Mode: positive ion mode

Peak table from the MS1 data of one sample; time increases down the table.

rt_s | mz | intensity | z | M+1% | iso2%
548 | 115.965 | 2.2e1 | - | - | -
548 | 158.002 | 1.8e1 | - | - | -
549 | 474.248 | 3.6e1 | - | - | -
549 | 101.072 | 7.1e0 | - | - | -
549 | 259.893 | 4.1e0 | - | - | -
550 | 420.226 | 5.1e0 | - | - | -
550 | 111.520 | 1.8e1 | - | - | -
550 | 182.989 | 1.7e1 | - | - | -
550 | 140.997 | 1.6e1 | - | - | -
550 | 108.960 | 2.0e0 | - | - | -
551 | 169.976 | 1.8e1 | - | - | -
551 | 369.179 | 1.4e1 | - | - | -
551 | 102.097 | 4.1e0 | - | - | -
552 | 258.890 | 1.2e1 | - | - | -
552 | 160.960 | 5.2e0 | - | - | -
552 | 287.886 | 4.1e0 | - | - | -
553 | 145.930 | 1.7e1 | - | - | -
553 | 475.243 | 1.6e1 | - | - | -
553 | 112.517 | 1.3e1 | - | - | -
553 | 117.934 | 9.0e0 | - | - | -
554 | 121.067 | 3.0e1 | - | - | -
554 | 145.937 | 1.2e1 | - | - | -
554 | 131.969 | 8.1e0 | - | - | -
554 | 391.294 | 5.1e0 | - | - | -
554 | 101.016 | 5.1e0 | - | - | -
555 | 111.983 | 2.7e1 | - | - | -
555 | 208.946 | 6.1e0 | - | - | -
555 | 235.014 | 6.1e0 | - | - | -
556 | 241.888 | 2.5e1 | - | - | -
556 | 171.996 | 1.6e1 | - | - | -
556 | 405.213 | 7.1e0 | - | - | -
556 | 102.033 | 5.2e0 | - | - | -
556 | 102.095 | 5.1e0 | - | - | -
556 | 420.792 | 3.0e0 | - | - | -
557 | 142.964 | 1.3e1 | - | - | -
557 | 275.191 | 8.1e0 | - | - | -
557 | 112.436 | 4.1e0 | - | - | -
557 | 101.007 | 4.1e0 | - | - | -
557 | 117.958 | 1.1e1 | - | - | -
557 | 127.961 | 3.0e0 | - | - | -
558 | 158.002 | 2.1e1 | - | - | -
558 | 182.978 | 1.3e1 | - | - | -
558 | 114.976 | 1.1e1 | - | - | -
558 | 201.978 | 3.0e0 | - | - | -
559 | 124.957 | 3.0e0 | - | - | -
560 | 139.986 | 2.4e1 | - | - | -
560 | 149.955 | 1.2e1 | - | - | -
560 | 101.511 | 4.1e0 | - | - | -
560 | 201.014 | 3.0e0 | - | - | -
560 | 105.953 | 3.0e0 | - | - | -
561 | 184.984 | 2.7e1 | - | - | -
561 | 223.981 | 6.1e0 | - | - | -
561 | 204.973 | 4.1e0 | - | - | -
561 | 102.010 | 4.1e0 | - | - | -
562 | 199.986 | 7.3e0 | - | - | -
562 | 170.982 | 4.1e0 | - | - | -
562 | 143.963 | 2.5e1 | - | - | -
562 | 102.119 | 2.0e0 | - | - | -
563 | 171.993 | 1.8e1 | - | - | -
563 | 154.986 | 1.7e1 | - | - | -
563 | 145.939 | 1.5e1 | - | - | -
565 | 115.968 | 2.2e1 | - | - | -
565 | 111.982 | 2.0e1 | - | - | -
565 | 101.510 | 4.9e0 | - | - | -
565 | 139.990 | 3.1e1 | - | - | -
566 | 328.995 | 6.1e0 | - | - | -
566 | 116.975 | 5.6e0 | - | - | -
566 | 303.884 | 1.2e1 | - | - | -
566 | 286.893 | 5.1e0 | - | - | -
566 | 239.894 | 4.1e0 | - | - | -
567 | 243.893 | 1.0e1 | - | - | -
567 | 101.066 | 7.5e0 | - | - | -
567 | 117.937 | 7.1e0 | - | - | -
567 | 125.950 | 2.3e0 | - | - | -
567 | 492.705 | 2.0e0 | - | - | -
567 | 111.834 | 2.0e0 | - | - | -
568 | 102.009 | 7.1e0 | - | - | -
568 | 102.090 | 4.1e0 | - | - | -
568 | 213.885 | 3.0e0 | - | - | -
568 | 140.996 | 1.1e1 | - | - | -
569 | 117.937 | 7.1e0 | - | - | -
569 | 147.971 | 4.1e0 | - | - | -
569 | 301.902 | 3.0e0 | - | - | -
569 | 148.971 | 3.0e0 | - | - | -
569 | 185.986 | 3.0e0 | - | - | -
570 | 115.964 | 1.9e1 | - | - | -
570 | 111.982 | 1.8e1 | - | - | -
570 | 169.974 | 1.5e1 | - | - | -
570 | 113.016 | 1.3e1 | - | - | -
570 | 199.991 | 7.1e0 | - | - | -
570 | 223.992 | 5.1e0 | - | - | -
571 | 165.987 | 8.5e0 | - | - | -
571 | 241.884 | 2.3e1 | - | - | -
571 | 145.934 | 1.7e1 | - | - | -
571 | 116.972 | 5.1e0 | - | - | -
572 | 102.128 | 4.7e0 | - | - | -
572 | 101.505 | 3.6e0 | - | - | -
572 | 458.733 | 2.0e0 | - | - | -
572 | 111.689 | 2.0e0 | - | - | -
573 | 139.992 | 2.3e1 | - | - | -
573 | 160.972 | 6.1e0 | - | - | -
573 | 187.959 | 4.1e0 | - | - | -
574 | 115.967 | 2.1e1 | - | - | -
576 | 158.007 | 1.7e1 | - | - | -
577 | 143.959 | 1.9e1 | - | - | -
577 | 149.954 | 6.6e0 | - | - | -
577 | 363.807 | 2.0e0 | - | - | -
577 | 140.990 | 1.5e1 | - | - | -
577 | 126.960 | 5.2e0 | - | - | -
577 | 109.520 | 4.1e0 | - | - | -
577 | 119.960 | 3.0e0 | - | - | -
578 | 113.018 | 1.6e1 | - | - | -
578 | 117.962 | 7.2e0 | - | - | -
578 | 112.519 | 1.2e1 | - | - | -
579 | 241.885 | 2.4e1 | - | - | -
580 | 144.988 | 8.1e0 | - | - | -
580 | 101.010 | 3.0e0 | - | - | -
581 | 102.015 | 9.1e0 | - | - | -
581 | 130.011 | 1.2e1 | - | - | -
581 | 223.993 | 7.1e0 | - | - | -
581 | 254.922 | 4.1e0 | - | - | -
582 | 154.992 | 2.3e1 | - | - | -
582 | 100.509 | 3.2e1 | - | - | -
582 | 114.019 | 5.7e0 | - | - | -
582 | 110.524 | 5.1e0 | - | - | -
583 | 152.996 | 3.0e0 | - | - | -
583 | 156.994 | 1.1e1 | - | - | -
583 | 280.904 | 3.0e0 | - | - | -
583 | 116.975 | 3.0e0 | - | - | -
584 | 139.993 | 2.6e1 | - | - | -
584 | 111.986 | 1.9e1 | - | - | -
584 | 101.078 | 4.1e0 | - | - | -
585 | 243.872 | 7.1e0 | - | - | -
585 | 208.947 | 4.1e0 | - | - | -
585 | 153.136 | 3.0e0 | - | - | -
586 | 102.039 | 3.0e0 | - | - | -
586 | 115.964 | 2.2e1 | - | - | -
586 | 112.960 | 1.4e1 | - | - | -
586 | 113.015 | 1.3e1 | - | - | -
587 | 139.467 | 3.0e0 | - | - | -
587 | 183.086 | 1.6e1 | - | - | -
588 | 143.962 | 1.8e1 | - | - | -
588 | 100.010 | 9.1e0 | - | - | -
589 | 275.206 | 7.1e0 | - | - | -
590 | 169.983 | 2.1e1 | - | - | -
590 | 153.980 | 8.4e0 | - | - | -
590 | 223.983 | 7.7e0 | - | - | -
590 | 163.996 | 3.0e0 | - | - | -
591 | 114.966 | 6.1e0 | - | - | -
591 | 139.988 | 2.9e1 | - | - | -
591 | 102.013 | 8.1e0 | - | - | -
592 | 241.887 | 2.4e1 | - | - | -
592 | 101.012 | 4.1e0 | - | - | -
592 | 247.887 | 2.0e0 | - | - | -
592 | 154.987 | 1.8e1 | - | - | -
592 | 140.957 | 1.0e1 | - | - | -
593 | 112.085 | 4.8e0 | - | - | -
593 | 143.033 | 3.0e0 | - | - | -
594 | 153.986 | 8.5e0 | - | - | -
594 | 187.960 | 6.9e0 | - | - | -
594 | 199.998 | 6.1e0 | - | - | -
594 | 127.978 | 5.1e0 | - | - | -
594 | 112.963 | 1.7e1 | - | - | -
594 | 112.515 | 1.2e1 | - | - | -
594 | 204.958 | 3.0e0 | - | - | -
594 | 131.967 | 2.3e0 | - | - | -
595 | 102.128 | 3.0e0 | - | - | -
595 | 158.002 | 1.5e1 | - | - | -
595 | 147.969 | 7.1e0 | - | - | -
595 | 282.911 | 6.1e0 | - | - | -
595 | 139.021 | 3.0e0 | - | - | -
596 | 111.520 | 2.4e1 | - | - | -
596 | 113.014 | 1.6e1 | - | - | -
596 | 415.207 | 1.1e1 | - | - | -
596 | 143.958 | 1.8e1 | - | - | -
596 | 140.994 | 1.4e1 | - | - | -
596 | 159.962 | 1.3e1 | - | - | -
596 | 100.010 | 7.1e0 | - | - | -
596 | 116.970 | 4.1e0 | - | - | -
597 | 101.073 | 8.1e0 | - | - | -
597 | 241.883 | 2.4e1 | - | - | -
598 | 149.023 | 4.1e0 | - | - | -
598 | 184.985 | 1.9e1 | - | - | -
598 | 110.521 | 7.1e0 | - | - | -
600 | 117.933 | 5.1e0 | - | - | -
600 | 115.967 | 2.0e1 | - | - | -
600 | 183.081 | 1.0e1 | - | - | -
600 | 102.033 | 9.1e0 | - | - | -
601 | 251.187 | 3.0e0 | - | - | -
601 | 241.889 | 2.1e1 | - | - | -
601 | 112.516 | 1.4e1 | - | - | -
602 | 159.963 | 1.3e1 | - | - | -
602 | 415.221 | 9.9e0 | - | - | -
602 | 158.005 | 1.8e1 | - | - | -
602 | 110.517 | 6.1e0 | - | - | -
602 | 293.218 | 4.1e0 | - | - | -
603 | 100.012 | 9.1e0 | - | - | -
603 | 144.984 | 4.1e0 | - | - | -
603 | 156.988 | 1.2e1 | - | - | -
603 | 460.276 | 6.1e0 | - | - | -
